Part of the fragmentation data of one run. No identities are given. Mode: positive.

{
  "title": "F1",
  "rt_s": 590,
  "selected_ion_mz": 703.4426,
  "ions": {"701.5239": 0.35,"701.4349": 0.06,"607.3718": 0.07,"551.3307": 0.05,"417.2422": 0.05,"362.9179": 0.09,"299.0494": 0.05,"298.9920": 0.05,"228.9529": 0.08,"226.9508": 1.00,"216.9232": 0.07,"158.9625": 0.34}
}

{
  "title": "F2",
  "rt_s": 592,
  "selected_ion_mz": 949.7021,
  "ions": {"949.7016": 1.00,"947.6464": 0.04,"945.7034": 0.04,"685.4001": 0.05,"609.4057": 0.05,"588.5257": 0.12,"588.4824": 0.06,"515.7696": 0.04,"430.8991": 0.08,"406.9485": 0.07,"311.0126": 0.04,"294.9050": 0.04,"285.1358": 0.06,"270.9762": 0.06,"246.0900": 0.04,"226.9486": 0.09,"218.9125": 0.07,"216.9174": 0.12,"216.8860": 0.06,"200.9522": 0.07,"158.9592": 0.07,"148.9518": 0.05}
}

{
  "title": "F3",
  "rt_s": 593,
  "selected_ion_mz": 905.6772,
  "ions": {"905.6694": 1.00,"903.6619": 0.03,"903.5986": 0.03,"842.6534": 0.03,"841.6548": 0.03,"840.6440": 0.07,"688.5474": 0.02,"685.4266": 0.04,"588.5056": 0.03,"566.8665": 0.03,"497.0308": 0.02,"430.9124": 0.05,"430.8952": 0.04,"362.9266": 0.09,"294.9518": 0.04,"270.9692": 0.05,"239.0944": 0.04,"226.9527": 0.25,"216.9257": 0.05,"216.9054": 0.04,"158.9638": 0.03,"135.0049": 0.05}
}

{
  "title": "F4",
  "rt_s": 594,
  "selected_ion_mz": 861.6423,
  "ions": {"861.6454": 1.00,"859.6381": 0.02,"589.5351": 0.03,"589.4669": 0.03,"588.5278": 0.08,"588.4768": 0.04,"354.8775": 0.03,"352.9025": 0.04,"294.9292": 0.07,"270.9714": 0.02,"227.9558": 0.03,"226.9505": 0.79,"218.9196": 0.03,"216.9225": 0.07,"201.0767": 0.02,"200.1371": 0.02,"199.1246": 0.05,"198.1284": 0.13,"198.1029": 0.02,"181.1010": 0.03,"158.9624": 0.23,"158.9368": 0.05}
}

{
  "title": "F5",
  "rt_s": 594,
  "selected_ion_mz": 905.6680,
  "ions": {"905.6651": 1.00,"840.6760": 0.09,"840.6316": 0.07,"834.5903": 0.03,"685.4393": 0.05,"526.3434": 0.03,"498.8965": 0.04,"489.3488": 0.03,"430.9011": 0.12,"408.3195": 0.04,"362.9256": 0.15,"362.8911": 0.04,"338.0968": 0.05,"311.2911": 0.06,"311.2699": 0.03,"294.9323": 0.07,"246.2433": 0.04,"226.9493": 0.43,"226.8685": 0.05,"216.9214": 0.06,"200.9855": 0.04,"189.0472": 0.03}
}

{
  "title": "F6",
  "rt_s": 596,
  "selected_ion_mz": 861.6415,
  "ions": {"861.6411": 1.00,"859.6475": 0.02,"858.6141": 0.02,"685.4310": 0.02,"589.5359": 0.06,"588.5310": 0.09,"373.0842": 0.02,"355.0648": 0.02,"311.2874": 0.02,"294.9395": 0.02,"286.9018": 0.02,"243.9471": 0.02,"227.9549": 0.05,"226.9513": 0.39,"216.9252": 0.03,"199.1341": 0.03,"198.1290": 0.13,"159.9777": 0.02,"158.9607": 0.12,"156.9966": 0.02,"134.9934": 0.02,"134.0140": 0.02}
}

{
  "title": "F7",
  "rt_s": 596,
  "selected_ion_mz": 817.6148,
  "ions": {"817.6129": 1.00,"815.6064": 0.08,"815.5117": 0.03,"685.4311": 0.22,"638.6119": 0.03,"464.1907": 0.02,"461.1997": 0.04,"356.0688": 0.03,"355.0609": 0.03,"353.9196": 0.02,"300.0667": 0.02,"285.0020": 0.04,"270.9743": 0.08,"252.9655": 0.03,"243.9374": 0.03,"226.9520": 0.07,"218.9212": 0.02,"216.9197": 0.05,"200.9459": 0.02,"158.9639": 0.03,"158.1923": 0.03,"153.1423": 0.03}
}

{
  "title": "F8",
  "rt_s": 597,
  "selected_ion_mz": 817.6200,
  "ions": {"817.6185": 1.00,"815.5883": 0.06,"815.5101": 0.04,"686.4427": 0.05,"685.4379": 0.17,"685.3090": 0.02,"461.1925": 0.02,"430.9247": 0.04,"362.9350": 0.03,"361.0207": 0.02,"359.0348": 0.02,"352.8861": 0.03,"284.8896": 0.03,"270.9756": 0.07,"226.9550": 0.10,"216.9198": 0.07,"200.9499": 0.02,"158.9696": 0.04,"153.1391": 0.03,"146.9798": 0.02,"135.0018": 0.02}
}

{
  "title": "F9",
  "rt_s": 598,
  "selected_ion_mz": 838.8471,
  "ions": {"837.2495": 0.10,"837.1700": 0.07,"836.2452": 0.08,"566.8523": 0.09,"498.9124": 0.17,"431.9264": 0.08,"430.9126": 0.52,"430.8485": 0.08,"373.0954": 0.13,"372.1003": 0.16,"371.0888": 0.08,"362.9243": 0.40,"360.0285": 0.09,"357.0797": 0.09,"355.0764": 0.12,"294.9392": 0.20,"227.0414": 0.10,"226.9520": 1.00,"225.0475": 0.15,"223.0619": 0.10,"177.1199": 0.08,"175.0403": 0.10}
}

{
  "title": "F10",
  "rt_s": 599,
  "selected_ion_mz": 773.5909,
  "ions": {"773.5959": 1.00,"771.5850": 0.07,"771.4849": 0.02,"703.5662": 0.02,"673.9995": 0.02,"503.1014": 0.02,"502.3363": 0.02,"430.9118": 0.02,"362.9102": 0.06,"317.9348": 0.02,"311.2959": 0.04,"298.0365": 0.04,"227.9577": 0.07,"226.9525": 0.33,"218.9169": 0.02,"216.9280": 0.02,"200.9438": 0.03,"158.9640": 0.07,"111.0946": 0.02,"109.9991": 0.02,"109.0793": 0.03}
}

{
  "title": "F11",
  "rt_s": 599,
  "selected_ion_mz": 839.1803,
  "ions": {"839.1841": 0.97,"566.8915": 0.06,"431.9140": 0.06,"430.9184": 0.11,"362.9281": 0.39,"359.0326": 0.07,"358.0609": 0.09,"357.0667": 0.08,"356.0725": 0.08,"356.0094": 0.06,"355.0781": 0.06,"301.0345": 0.07,"300.0548": 0.08,"299.0580": 0.07,"294.9487": 0.11,"227.9545": 0.09,"226.9516": 1.00,"226.8451": 0.07,"173.0756": 0.07,"160.9547": 0.05,"158.9635": 0.16,"134.9975": 0.05}
}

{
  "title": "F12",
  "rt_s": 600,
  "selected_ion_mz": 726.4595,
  "ions": {"726.4565": 0.03,"703.4478": 0.02,"687.4425": 0.11,"686.4391": 0.46,"685.4368": 1.00,"588.5373": 0.03}
}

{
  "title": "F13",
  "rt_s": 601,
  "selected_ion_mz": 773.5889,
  "ions": {"773.5933": 1.00,"771.5955": 0.04,"771.4879": 0.05,"708.5646": 0.02,"490.3351": 0.02,"431.9212": 0.02,"365.9997": 0.02,"362.9259": 0.06,"362.8958": 0.03,"326.9117": 0.02,"314.8353": 0.02,"294.9390": 0.03,"226.9526": 0.30,"226.9205": 0.03,"226.8853": 0.03,"218.9151": 0.02,"200.9497": 0.05,"158.9677": 0.05}
}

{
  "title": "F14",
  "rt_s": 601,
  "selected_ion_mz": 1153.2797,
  "ions": {"1153.2886": 1.00,"1151.2875": 0.85,"1151.0302": 0.06,"519.1426": 0.04,"472.9041": 0.04,"447.1118": 0.05,"430.9331": 0.03,"430.9023": 0.04,"430.0952": 0.03,"429.0835": 0.06,"375.0782": 0.04,"373.0794": 0.04,"372.0905": 0.06,"371.0811": 0.03,"362.9317": 0.04,"360.0190": 0.04,"357.0672": 0.04,"355.0695": 0.05,"300.0526": 0.04,"226.9542": 0.11,"216.9169": 0.04,"206.8808": 0.03}
}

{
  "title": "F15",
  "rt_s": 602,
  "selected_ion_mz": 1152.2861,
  "ions": {"1152.2874": 1.00,"824.6872": 0.04,"472.9048": 0.04,"445.1100": 0.08,"431.0865": 0.04,"429.0926": 0.14,"374.0819": 0.09,"373.0910": 0.06,"372.0948": 0.09,"371.1009": 0.10,"361.0236": 0.04,"360.0109": 0.06,"359.0658": 0.04,"359.0281": 0.06,"357.0593": 0.09,"356.0642": 0.07,"355.0714": 0.20,"301.0452": 0.05,"300.0540": 0.05,"299.0634": 0.13,"226.9529": 0.08,"167.0474": 0.04}
}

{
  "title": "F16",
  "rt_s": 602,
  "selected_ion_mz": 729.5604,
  "ions": {"729.5605": 0.57,"727.5429": 0.03,"727.4595": 0.05,"688.4327": 0.04,"687.4412": 0.20,"686.4388": 0.65,"686.3374": 0.08,"686.2687": 0.03,"685.4315": 1.00,"685.2301": 0.03,"226.9467": 0.03}
}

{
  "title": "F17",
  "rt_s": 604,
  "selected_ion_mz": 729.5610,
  "ions": {"729.5640": 0.88,"727.4551": 0.04,"727.4030": 0.02,"726.5914": 0.02,"688.4372": 0.03,"687.4396": 0.19,"686.4385": 0.69,"685.4344": 1.00,"685.2788": 0.04,"226.9548": 0.03}
}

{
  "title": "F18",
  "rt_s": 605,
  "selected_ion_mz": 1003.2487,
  "ions": {"1003.2473": 1.00,"446.1105": 0.03,"431.0883": 0.03,"430.9111": 0.02,"430.0728": 0.03,"429.0833": 0.04,"374.0745": 0.03,"373.0930": 0.06,"371.1064": 0.06,"371.0369": 0.02,"362.9240": 0.04,"359.0233": 0.05,"357.0650": 0.05,"356.0782": 0.04,"356.0544": 0.03,"355.0656": 0.08,"300.0524": 0.02,"299.0554": 0.06,"290.9752": 0.02,"226.9512": 0.06,"224.0551": 0.02,"167.0566": 0.02}
}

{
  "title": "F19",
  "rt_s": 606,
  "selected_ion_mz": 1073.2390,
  "ions": {"1006.2439": 0.34,"1005.2504": 0.46,"1004.2554": 0.26,"1004.2121": 0.32,"1003.2499": 0.43,"689.1334": 0.12,"616.1263": 0.15,"582.1130": 0.14,"581.1121": 0.12,"543.1063": 0.27,"542.1194": 0.43,"541.1118": 1.00,"509.0862": 0.14,"508.0937": 0.44,"507.0924": 0.34,"467.1098": 0.15,"467.0770": 0.13,"434.0802": 0.12,"433.0689": 0.15,"430.8999": 0.14,"226.9479": 0.21,"158.9653": 0.13}
}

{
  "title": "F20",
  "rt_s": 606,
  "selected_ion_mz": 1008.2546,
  "ions": {"1006.2510": 0.86,"1005.9832": 0.02,"1005.2460": 1.00,"1005.1015": 0.11,"1004.2502": 0.58,"1004.0992": 0.05,"1004.0099": 0.02,"1003.2558": 0.05,"1003.1597": 0.02,"362.9319": 0.02,"226.9470": 0.06}
}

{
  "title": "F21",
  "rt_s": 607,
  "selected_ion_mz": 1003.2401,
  "ions": {"1003.2421": 1.00,"446.1083": 0.02,"431.0674": 0.02,"430.0901": 0.02,"429.0792": 0.05,"373.0919": 0.03,"372.0930": 0.02,"371.0983": 0.03,"362.9202": 0.03,"361.0298": 0.03,"360.0135": 0.02,"359.0285": 0.03,"357.0573": 0.05,"356.0628": 0.05,"355.0687": 0.12,"300.0553": 0.04,"299.0575": 0.05,"226.9531": 0.06,"226.9262": 0.02,"224.0612": 0.02,"216.9278": 0.03,"158.9622": 0.02}
}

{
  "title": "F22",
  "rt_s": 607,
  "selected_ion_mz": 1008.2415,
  "ions": {"1008.2406": 0.16,"1006.2398": 0.92,"1006.1294": 0.11,"1006.0161": 0.05,"1005.9585": 0.02,"1005.7529": 0.03,"1005.2405": 1.00,"1005.0670": 0.06,"1004.9508": 0.02,"1004.2438": 0.56,"1003.9713": 0.03,"1003.2490": 0.06,"1003.2003": 0.04,"1002.6101": 0.02,"464.9193": 0.02,"430.9102": 0.04,"362.9275": 0.06,"294.9312": 0.05,"227.9611": 0.02,"226.9507": 0.13,"175.0438": 0.02,"158.9627": 0.02}
}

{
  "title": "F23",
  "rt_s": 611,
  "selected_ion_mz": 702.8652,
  "ions": {"567.4439": 0.02,"515.7272": 0.02,"417.2302": 0.02,"362.9238": 0.14,"304.9798": 0.02,"301.2181": 0.03,"297.0840": 0.02,"294.9445": 0.05,"227.9543": 0.07,"226.9514": 1.00,"226.8918": 0.03,"198.1325": 0.02,"158.9659": 0.19}
}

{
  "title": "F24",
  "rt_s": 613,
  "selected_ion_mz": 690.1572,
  "ions": {"690.1599": 1.00,"687.4441": 0.09,"686.5439": 0.09,"686.4492": 0.20,"686.4015": 0.12,"430.0757": 0.05,"363.0252": 0.06,"359.0285": 0.07,"357.0577": 0.05,"352.8879": 0.08,"301.0517": 0.06,"287.0141": 0.05,"281.0052": 0.06,"268.9745": 0.06,"241.0943": 0.06,"227.0449": 0.07,"226.9496": 0.21,"226.0408": 0.06,"216.9239": 0.28,"158.9639": 0.13,"148.0355": 0.05,"135.0025": 0.06}
}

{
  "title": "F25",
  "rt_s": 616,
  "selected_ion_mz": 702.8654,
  "ions": {"700.5649": 0.06,"699.5606": 0.05,"568.4422": 0.02,"567.1999": 0.02,"566.9022": 0.02,"565.4553": 0.08,"430.9143": 0.03,"362.9227": 0.12,"352.8436": 0.02,"294.9368": 0.04,"259.0392": 0.03,"226.9519": 1.00,"226.8717": 0.03,"216.9190": 0.02,"158.9651": 0.26,"158.9385": 0.10,"134.0194": 0.02}
}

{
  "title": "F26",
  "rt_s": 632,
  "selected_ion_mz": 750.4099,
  "ions": {"713.3861": 0.08,"712.3831": 0.11,"712.3402": 0.07,"711.3815": 0.55,"711.2985": 0.14,"711.1182": 0.04,"710.3833": 0.48,"710.2529": 0.06,"709.3818": 1.00,"709.2748": 0.20,"693.3604": 0.05,"617.5591": 0.09,"617.4868": 0.04,"616.5598": 0.26,"616.4565": 0.05,"378.9489": 0.04,"294.9477": 0.04,"270.9671": 0.08,"226.9485": 0.27,"216.9203": 0.11,"158.9621": 0.11,"135.0047": 0.10}
}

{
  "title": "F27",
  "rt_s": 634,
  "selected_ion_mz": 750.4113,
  "ions": {"712.3793": 0.14,"711.3784": 0.52,"711.3033": 0.16,"710.3928": 0.64,"709.3859": 1.00,"709.2608": 0.09,"709.1384": 0.05,"693.3599": 0.13,"678.5978": 0.06,"678.5286": 0.05,"617.5698": 0.13,"617.5240": 0.07,"616.5673": 0.48,"432.9850": 0.06,"270.9755": 0.15,"243.9426": 0.08,"226.9557": 0.14,"216.9291": 0.10,"200.9496": 0.09,"175.0399": 0.05,"158.9598": 0.07,"158.9380": 0.05}
}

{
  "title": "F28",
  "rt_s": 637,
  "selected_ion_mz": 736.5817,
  "ions": {"670.6080": 0.10,"670.5620": 0.07,"670.1503": 0.03,"669.5980": 0.41,"668.5941": 1.00,"668.4452": 0.05,"394.9053": 0.03,"329.0357": 0.03,"326.8885": 0.04,"301.1525": 0.02,"294.9400": 0.04,"270.9753": 0.07,"269.9721": 0.02,"227.9308": 0.03,"226.9494": 0.41,"226.9065": 0.03,"216.9189": 0.04,"200.9567": 0.05,"158.9686": 0.12,"158.8890": 0.02,"135.0090": 0.03,"121.1003": 0.02}
}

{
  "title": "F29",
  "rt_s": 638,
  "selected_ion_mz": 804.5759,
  "ions": {"802.6403": 0.04,"801.6298": 0.04,"734.6489": 0.04,"670.6082": 0.11,"670.5239": 0.04,"669.5994": 0.38,"669.5218": 0.09,"668.5905": 1.00,"668.5058": 0.20,"541.1174": 0.04,"362.9210": 0.08,"310.8716": 0.04,"270.9718": 0.05,"260.9478": 0.04,"256.9088": 0.05,"240.9781": 0.04,"227.9555": 0.11,"226.9487": 0.36,"200.9538": 0.10,"158.9703": 0.09,"158.9432": 0.05,"142.9204": 0.04}
}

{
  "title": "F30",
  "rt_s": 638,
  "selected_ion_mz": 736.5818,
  "ions": {"734.5905": 0.04,"671.6059": 0.03,"670.6127": 0.08,"669.5952": 0.44,"669.4326": 0.03,"668.5973": 1.00,"668.4048": 0.04,"483.9715": 0.02,"430.9167": 0.03,"396.8587": 0.02,"362.9271": 0.06,"294.9436": 0.03,"270.9772": 0.03,"226.9495": 0.37,"216.8892": 0.02,"199.1685": 0.02,"158.9643": 0.10,"135.0028": 0.03}
}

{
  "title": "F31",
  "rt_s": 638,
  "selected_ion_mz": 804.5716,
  "ions": {"801.6166": 0.04,"671.6133": 0.04,"670.6058": 0.15,"670.5377": 0.07,"669.5942": 0.42,"669.5311": 0.07,"668.5982": 1.00,"668.5287": 0.23,"668.3891": 0.06,"448.9227": 0.04,"430.9111": 0.07,"422.9872": 0.04,"362.9275": 0.10,"294.9324": 0.08,"226.9505": 0.39,"226.9117": 0.05,"200.9562": 0.10,"158.9631": 0.14}
}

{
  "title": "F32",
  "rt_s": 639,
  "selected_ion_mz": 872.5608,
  "ions": {"870.7003": 0.10,"870.6183": 0.04,"869.6916": 0.12,"868.6746": 0.15,"669.6053": 0.09,"668.5847": 0.19,"466.9304": 0.04,"430.9099": 0.06,"397.2377": 0.04,"362.9297": 0.11,"311.0183": 0.06,"301.2082": 0.04,"294.9239": 0.04,"270.9712": 0.04,"268.9698": 0.05,"256.9721": 0.04,"226.9502": 1.00,"200.9313": 0.04,"190.9848": 0.04,"160.9648": 0.04,"158.9645": 0.42}
}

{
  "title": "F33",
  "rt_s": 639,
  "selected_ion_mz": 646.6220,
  "ions": {"630.5548": 0.03,"629.5889": 0.04,"283.2969": 0.03,"282.2734": 0.21,"282.2073": 0.06,"265.2716": 0.28,"264.2657": 1.00,"252.2589": 0.17,"250.9899": 0.03,"247.2453": 0.03,"236.2509": 0.03,"226.9574": 0.04,"172.0251": 0.04,"158.9611": 0.06}
}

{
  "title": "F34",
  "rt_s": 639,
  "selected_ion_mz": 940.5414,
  "ions": {"871.7091": 0.06,"869.6947": 0.14,"868.6768": 0.13,"734.6381": 0.04,"669.6017": 0.16,"669.5383": 0.05,"668.5913": 0.22,"668.5495": 0.08,"498.9078": 0.04,"430.9104": 0.16,"430.8747": 0.05,"410.9790": 0.04,"362.9014": 0.11,"294.9447": 0.17,"293.9702": 0.04,"270.9815": 0.05,"243.9425": 0.05,"228.9512": 0.07,"226.9510": 1.00,"200.9492": 0.04,"179.0277": 0.06,"158.9624": 0.36}
}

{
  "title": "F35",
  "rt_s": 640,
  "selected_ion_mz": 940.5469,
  "ions": {"870.6791": 0.04,"869.6867": 0.11,"868.6895": 0.05,"669.6032": 0.07,"668.5969": 0.13,"465.9286": 0.04,"464.9037": 0.04,"430.9090": 0.07,"362.9219": 0.12,"361.9649": 0.04,"324.8671": 0.05,"294.9235": 0.09,"270.9756": 0.04,"243.9353": 0.04,"227.9544": 0.08,"226.9506": 1.00,"216.9289": 0.05,"200.9547": 0.05,"158.9674": 0.15}
}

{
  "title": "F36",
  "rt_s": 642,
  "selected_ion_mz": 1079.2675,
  "ions": {"1079.2675": 0.96,"1077.2651": 1.00,"1077.1041": 0.08,"1076.9742": 0.04,"1076.2603": 0.05,"599.0114": 0.03,"447.1070": 0.03,"430.8932": 0.06,"430.0781": 0.04,"373.1112": 0.04,"371.1054": 0.06,"362.9236": 0.09,"362.0316": 0.03,"359.0235": 0.04,"357.0671": 0.03,"355.0743": 0.04,"299.0596": 0.04,"299.0086": 0.03,"294.9344": 0.08,"243.9450": 0.03,"226.9479": 0.29,"167.0567": 0.03}
}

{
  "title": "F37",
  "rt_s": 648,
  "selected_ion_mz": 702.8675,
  "ions": {"632.4710": 0.02,"431.9096": 0.02,"430.9030": 0.02,"362.9267": 0.06,"294.9352": 0.10,"227.9555": 0.02,"226.9518": 1.00,"158.9656": 0.18}
}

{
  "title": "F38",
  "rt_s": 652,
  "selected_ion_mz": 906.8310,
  "ions": {"431.0904": 0.26,"430.9216": 0.25,"430.0820": 0.26,"429.0898": 0.69,"373.0800": 0.17,"362.9268": 0.29,"360.0270": 0.27,"359.0268": 0.78,"357.0640": 0.29,"356.0656": 0.29,"355.0654": 0.98,"344.9756": 0.18,"300.0584": 0.23,"299.0605": 0.60,"295.1019": 0.22,"285.0069": 0.18,"240.0938": 0.20,"239.0932": 0.97,"226.9514": 1.00,"225.0398": 0.35,"221.0854": 0.23,"167.0568": 0.49}
}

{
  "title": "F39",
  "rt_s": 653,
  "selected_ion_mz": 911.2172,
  "ions": {"911.2167": 1.00,"431.0859": 0.10,"430.0862": 0.10,"429.0866": 0.12,"362.9240": 0.05,"361.0203": 0.07,"360.0282": 0.11,"359.0267": 0.11,"358.0716": 0.05,"357.0706": 0.12,"356.0681": 0.11,"355.0689": 0.16,"301.0614": 0.08,"300.0593": 0.07,"299.0591": 0.14,"241.0923": 0.07,"240.0923": 0.05,"239.0972": 0.20,"226.9530": 0.07,"225.0439": 0.05,"225.0286": 0.05,"167.0562": 0.08}
}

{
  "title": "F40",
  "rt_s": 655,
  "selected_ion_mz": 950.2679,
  "ions": {"431.0751": 0.31,"430.0858": 0.37,"429.0808": 0.78,"373.0782": 0.27,"361.0192": 0.16,"360.0219": 0.14,"359.9886": 0.20,"359.0274": 0.88,"357.0606": 0.16,"356.0595": 0.38,"355.0666": 1.00,"355.0253": 0.24,"341.0186": 0.14,"301.0554": 0.24,"299.0612": 0.99,"270.9793": 0.26,"241.0932": 0.16,"240.0959": 0.21,"239.0960": 0.87,"226.9537": 0.16,"225.0383": 0.45,"167.0564": 0.28}
}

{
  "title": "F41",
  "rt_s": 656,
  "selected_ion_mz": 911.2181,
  "ions": {"911.2168": 1.00,"431.0861": 0.07,"430.0845": 0.05,"429.0904": 0.05,"417.0358": 0.03,"362.0302": 0.02,"361.0194": 0.04,"360.0275": 0.06,"359.0227": 0.10,"358.0698": 0.03,"357.0620": 0.06,"356.0634": 0.07,"355.0695": 0.10,"301.0603": 0.04,"300.0647": 0.04,"299.0570": 0.07,"241.0929": 0.05,"240.0932": 0.05,"239.0937": 0.14,"226.9526": 0.04,"225.0431": 0.07,"167.0558": 0.05}
}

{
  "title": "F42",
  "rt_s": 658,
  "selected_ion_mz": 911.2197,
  "ions": {"911.2151": 1.00,"431.0840": 0.05,"430.0876": 0.06,"429.0868": 0.06,"415.0282": 0.02,"361.0229": 0.05,"360.0280": 0.03,"359.0289": 0.06,"357.0641": 0.06,"356.0704": 0.06,"355.0691": 0.08,"301.0625": 0.03,"300.0642": 0.03,"299.0604": 0.09,"241.0898": 0.03,"240.0968": 0.03,"239.0925": 0.12,"226.9502": 0.04,"226.0440": 0.03,"225.0416": 0.07,"167.0582": 0.06,"149.0456": 0.03}
}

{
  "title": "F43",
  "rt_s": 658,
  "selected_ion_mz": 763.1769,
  "ions": {"763.1790": 1.00,"693.6180": 0.06,"692.6326": 0.12,"432.0957": 0.07,"415.0266": 0.06,"361.0093": 0.10,"360.0269": 0.09,"359.0251": 0.15,"358.0728": 0.06,"352.8897": 0.06,"345.9744": 0.09,"300.0533": 0.10,"299.0589": 0.28,"241.0815": 0.10,"239.0920": 0.14,"226.9514": 0.29,"225.0349": 0.14,"216.9236": 0.14,"184.0749": 0.08,"169.0617": 0.06,"167.0552": 0.16,"158.9617": 0.08}
}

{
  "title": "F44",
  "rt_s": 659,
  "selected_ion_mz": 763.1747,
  "ions": {"763.1763": 1.00,"693.6102": 0.16,"692.6266": 0.10,"692.5796": 0.12,"361.0270": 0.25,"359.0315": 0.10,"355.0623": 0.14,"301.0590": 0.08,"300.0559": 0.16,"299.0611": 0.21,"284.9599": 0.08,"270.9721": 0.10,"240.0833": 0.18,"239.0878": 0.12,"226.9847": 0.09,"226.9499": 0.33,"216.9198": 0.25,"184.0731": 0.11,"169.0503": 0.08,"167.0559": 0.21,"158.9646": 0.17,"151.0417": 0.09}
}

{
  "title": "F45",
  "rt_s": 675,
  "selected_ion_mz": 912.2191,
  "ions": {"912.2200": 1.00,"502.8592": 0.10,"429.0969": 0.18,"375.0622": 0.07,"361.0267": 0.13,"359.0357": 0.14,"358.9964": 0.09,"358.0739": 0.08,"357.0608": 0.17,"356.0643": 0.12,"355.0798": 0.12,"355.0606": 0.10,"341.0051": 0.11,"300.0606": 0.24,"299.0610": 0.34,"241.0781": 0.12,"240.0981": 0.19,"239.0977": 0.30,"228.9921": 0.07,"226.9527": 0.38,"225.0475": 0.13,"167.0610": 0.15}
}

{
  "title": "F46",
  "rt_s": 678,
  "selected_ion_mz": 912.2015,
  "ions": {"912.2072": 1.00,"433.0799": 0.08,"432.0838": 0.15,"429.0868": 0.08,"360.0346": 0.19,"358.0656": 0.09,"357.0643": 0.12,"357.0422": 0.08,"356.0693": 0.11,"355.0613": 0.09,"301.0477": 0.16,"300.0661": 0.16,"299.0573": 0.16,"240.0908": 0.15,"239.0942": 0.22,"228.9611": 0.09,"226.9483": 0.23,"226.9123": 0.08,"169.0541": 0.08,"167.0577": 0.11,"162.0594": 0.07,"158.9687": 0.19}
}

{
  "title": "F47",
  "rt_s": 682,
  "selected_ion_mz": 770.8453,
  "ions": {"707.6530": 0.03,"706.6238": 0.10,"702.6135": 0.04,"465.0170": 0.03,"430.9138": 0.03,"430.8509": 0.04,"362.9163": 0.11,"294.9323": 0.13,"292.9668": 0.05,"228.9560": 0.04,"227.9279": 0.03,"226.9502": 1.00,"226.9101": 0.13,"200.9435": 0.04,"158.9650": 0.29,"158.9439": 0.07,"156.9859": 0.03}
}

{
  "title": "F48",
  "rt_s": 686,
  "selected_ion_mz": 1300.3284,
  "ions": {"1300.3295": 1.00,"448.1183": 0.08,"447.1494": 0.06,"447.1024": 0.08,"446.1176": 0.11,"445.1205": 0.08,"433.0685": 0.06,"432.0945": 0.06,"431.0868": 0.14,"430.0977": 0.11,"429.0925": 0.17,"375.0962": 0.07,"373.0902": 0.15,"372.0968": 0.10,"371.1024": 0.29,"359.0223": 0.07,"357.0620": 0.14,"356.0593": 0.18,"355.0683": 0.16,"300.0621": 0.09,"299.0647": 0.20,"299.0247": 0.07}
}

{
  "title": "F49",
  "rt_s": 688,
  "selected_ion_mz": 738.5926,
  "ions": {"674.5893": 0.07,"672.6313": 0.08,"672.5948": 0.06,"672.4466": 0.05,"671.6201": 0.19,"671.5759": 0.17,"671.5347": 0.12,"670.6100": 1.00,"670.4678": 0.17}
}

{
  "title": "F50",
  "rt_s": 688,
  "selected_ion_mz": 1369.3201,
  "ions": {"1303.3373": 0.15,"1302.3182": 0.28,"1301.3231": 0.37,"1300.3481": 0.19,"1300.3049": 0.20,"1299.3438": 0.23,"805.1628": 0.16,"804.1638": 0.13,"803.1546": 0.19,"729.1596": 0.11,"616.1344": 0.16,"615.1338": 0.25,"544.1150": 0.13,"543.1206": 0.33,"542.1212": 0.47,"541.1183": 1.00,"468.1038": 0.10,"467.1039": 0.39,"433.0691": 0.17,"360.0459": 0.15,"359.0523": 0.42,"285.0331": 0.17}
}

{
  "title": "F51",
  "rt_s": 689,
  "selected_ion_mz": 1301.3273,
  "ions": {"1301.3284": 1.00,"1299.3298": 0.72,"1299.1287": 0.07,"1298.9722": 0.04,"447.1217": 0.06,"445.1179": 0.04,"430.0850": 0.06,"374.0861": 0.05,"373.1035": 0.15,"373.0651": 0.04,"372.1000": 0.07,"371.1016": 0.16,"371.0529": 0.04,"361.0358": 0.04,"360.0140": 0.05,"357.0583": 0.08,"356.0766": 0.09,"356.0345": 0.05,"355.0735": 0.17,"300.0572": 0.04,"299.0653": 0.07,"225.0547": 0.04}
}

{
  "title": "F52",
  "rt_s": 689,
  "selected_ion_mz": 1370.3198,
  "ions": {"1323.2896": 0.10,"1303.3242": 0.11,"1302.3225": 0.18,"1301.3301": 0.22,"1300.3239": 0.27,"1299.3265": 0.19,"805.1843": 0.13,"804.1755": 0.17,"803.1677": 0.22,"617.1381": 0.09,"616.1371": 0.17,"615.1358": 0.32,"544.1133": 0.18,"543.1237": 0.35,"542.1277": 0.54,"541.1161": 1.00,"469.1046": 0.08,"468.0945": 0.13,"467.0978": 0.26,"433.0732": 0.13,"360.0613": 0.09,"359.0504": 0.32}
}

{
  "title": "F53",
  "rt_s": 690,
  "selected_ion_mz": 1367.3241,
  "ions": {"1322.3206": 0.09,"1322.2670": 0.09,"1303.3281": 0.12,"1302.3323": 0.22,"1301.3126": 0.35,"1300.3353": 0.20,"1299.3468": 0.21,"805.1572": 0.11,"804.1669": 0.20,"803.1763": 0.11,"729.1372": 0.12,"617.1420": 0.14,"616.1359": 0.19,"615.1281": 0.33,"544.1241": 0.15,"543.1248": 0.22,"542.1196": 0.44,"541.1217": 1.00,"467.0993": 0.32,"433.0615": 0.09,"359.0538": 0.29,"285.0360": 0.10}
}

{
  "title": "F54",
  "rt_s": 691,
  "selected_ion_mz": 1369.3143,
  "ions": {"1303.3257": 0.11,"1302.3462": 0.17,"1302.2946": 0.10,"1301.3177": 0.26,"1300.3179": 0.30,"1299.3276": 0.20,"805.1572": 0.11,"804.1740": 0.17,"803.1801": 0.18,"729.1514": 0.10,"689.1646": 0.13,"617.1388": 0.11,"616.1401": 0.21,"615.1387": 0.25,"544.1212": 0.12,"543.1155": 0.35,"542.1153": 0.42,"541.1198": 1.00,"468.1049": 0.12,"467.0954": 0.32,"359.0537": 0.33,"285.0356": 0.14}
}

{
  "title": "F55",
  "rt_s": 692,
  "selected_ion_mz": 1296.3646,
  "ions": {"503.1068": 0.17,"446.1165": 0.26,"445.1184": 0.44,"431.0890": 0.27,"430.0911": 0.22,"429.0841": 0.62,"429.0437": 0.19,"374.0927": 0.17,"373.0887": 0.39,"372.0961": 0.56,"372.0588": 0.21,"371.0957": 1.00,"361.0188": 0.19,"359.0320": 0.36,"357.0617": 0.27,"356.0707": 0.49,"355.0696": 0.91,"300.0548": 0.21,"299.0586": 0.51,"297.0829": 0.23,"239.0947": 0.29,"223.0646": 0.20}
}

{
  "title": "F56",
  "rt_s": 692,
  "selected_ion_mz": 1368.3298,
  "ions": {"1303.3339": 0.13,"1302.3259": 0.16,"1301.3413": 0.25,"1300.3361": 0.19,"1299.3313": 0.15,"804.1573": 0.11,"803.1770": 0.10,"803.1387": 0.09,"617.1396": 0.08,"616.1434": 0.12,"615.1267": 0.19,"544.1211": 0.12,"543.1187": 0.30,"542.1194": 0.34,"541.1202": 1.00,"469.1077": 0.08,"468.1038": 0.12,"467.1102": 0.28,"433.0757": 0.11,"360.0521": 0.06,"359.0546": 0.30,"285.0365": 0.08}
}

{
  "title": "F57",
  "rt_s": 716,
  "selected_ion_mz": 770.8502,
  "ions": {"703.5817": 0.02,"701.6157": 0.02,"497.0080": 0.02,"430.9140": 0.06,"365.9326": 0.03,"362.9213": 0.15,"362.8777": 0.05,"298.0166": 0.03,"294.9388": 0.13,"239.0717": 0.02,"228.9631": 0.03,"227.9416": 0.04,"226.9497": 1.00,"158.9640": 0.16,"132.0057": 0.02}
}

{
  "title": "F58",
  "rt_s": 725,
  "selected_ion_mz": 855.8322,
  "ions": {"853.6815": 0.09,"721.2187": 0.05,"566.9092": 0.06,"564.7557": 0.06,"498.8952": 0.07,"447.9107": 0.14,"379.9176": 0.25,"378.9091": 0.10,"362.9270": 0.09,"294.9376": 0.14,"270.9692": 0.07,"243.9408": 0.25,"226.9515": 1.00,"226.8938": 0.08,"216.9283": 0.06,"200.9531": 0.08,"135.0014": 0.05}
}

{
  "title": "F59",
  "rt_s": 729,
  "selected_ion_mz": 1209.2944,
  "ions": {"1209.2990": 1.00,"1207.3049": 0.57,"1207.0554": 0.07,"668.8658": 0.06,"634.8696": 0.07,"600.8777": 0.06,"566.8656": 0.06,"498.8948": 0.08,"462.8758": 0.05,"447.9110": 0.07,"447.8647": 0.08,"430.9106": 0.18,"362.9233": 0.12,"294.9361": 0.23,"291.8467": 0.06,"243.9438": 0.09,"226.9497": 0.70,"226.8820": 0.07,"218.9158": 0.06,"216.9276": 0.06,"200.9576": 0.09,"158.9568": 0.11}
}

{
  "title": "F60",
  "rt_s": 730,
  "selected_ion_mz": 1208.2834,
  "ions": {"1208.2944": 1.00,"666.8298": 0.03,"666.7545": 0.04,"634.8896": 0.04,"598.8220": 0.07,"566.8993": 0.03,"566.8033": 0.04,"531.8671": 0.04,"498.8767": 0.06,"460.9448": 0.04,"447.9103": 0.03,"430.9141": 0.17,"430.0845": 0.04,"362.9069": 0.10,"294.9376": 0.11,"294.8359": 0.04,"270.9791": 0.04,"243.9478": 0.06,"226.9495": 0.44,"216.9185": 0.04,"200.9484": 0.04,"158.9657": 0.08}
}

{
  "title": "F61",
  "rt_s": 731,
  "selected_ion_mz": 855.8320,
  "ions": {"586.3274": 0.04,"586.2913": 0.06,"514.8530": 0.03,"447.8991": 0.03,"446.9024": 0.07,"430.8957": 0.08,"379.9088": 0.07,"378.9132": 0.05,"364.9340": 0.04,"362.9231": 0.12,"336.9126": 0.04,"311.9259": 0.10,"310.9173": 0.05,"294.9183": 0.09,"243.9434": 0.15,"242.9289": 0.06,"226.9513": 1.00,"200.9568": 0.12,"175.9514": 0.04,"174.9496": 0.05,"160.9679": 0.03,"158.9675": 0.15}
}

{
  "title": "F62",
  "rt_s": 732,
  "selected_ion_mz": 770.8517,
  "ions": {"430.9078": 0.09,"362.9242": 0.14,"294.9372": 0.10,"227.9550": 0.04,"226.9502": 1.00,"158.9644": 0.16}
}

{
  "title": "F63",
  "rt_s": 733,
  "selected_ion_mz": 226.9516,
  "ions": {"188.0141": 0.12,"186.0816": 0.05,"172.9899": 0.05,"164.9910": 0.33,"162.9938": 1.00,"135.9820": 0.05}
}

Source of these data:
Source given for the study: animalia
Mass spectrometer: maXis
Preparation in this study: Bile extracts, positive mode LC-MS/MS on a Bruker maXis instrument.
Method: positive mode LC-MS/MS, maXis
Material: bile
Project: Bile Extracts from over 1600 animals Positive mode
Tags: Bile Acids, Animals, Bile Salts
